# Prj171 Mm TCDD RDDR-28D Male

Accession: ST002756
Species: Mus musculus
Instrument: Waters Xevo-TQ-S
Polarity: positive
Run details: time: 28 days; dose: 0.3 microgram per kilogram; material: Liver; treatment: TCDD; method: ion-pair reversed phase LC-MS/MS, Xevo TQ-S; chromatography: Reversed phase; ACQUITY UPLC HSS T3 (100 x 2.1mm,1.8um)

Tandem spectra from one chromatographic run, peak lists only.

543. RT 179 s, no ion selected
150.100 : 64.9 / 156.100 : 21.3 / 194.000 : 100.0

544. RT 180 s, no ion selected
150.100 : 44.8 / 194.000 : 100.0

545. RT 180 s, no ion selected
150.100 : 31.3 / 156.100 : 18.1 / 194.000 : 100.0

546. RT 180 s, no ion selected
150.100 : 43.5 / 156.100 : 9.2 / 194.000 : 100.0

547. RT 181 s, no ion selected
150.100 : 45.1 / 156.100 : 10.0 / 194.000 : 100.0

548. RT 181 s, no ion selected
150.100 : 53.6 / 156.100 : 12.2 / 194.000 : 100.0

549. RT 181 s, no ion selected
150.100 : 42.9 / 156.100 : 10.7 / 194.000 : 100.0

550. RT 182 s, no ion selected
150.100 : 54.3 / 156.100 : 4.0 / 194.000 : 100.0

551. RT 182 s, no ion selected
150.100 : 29.4 / 156.100 : 12.3 / 194.000 : 100.0

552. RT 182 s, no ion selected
150.100 : 34.9 / 156.100 : 10.3 / 194.000 : 100.0

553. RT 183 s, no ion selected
150.100 : 44.6 / 156.100 : 16.6 / 194.000 : 100.0

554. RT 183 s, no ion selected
150.100 : 62.3 / 156.100 : 18.8 / 194.000 : 100.0
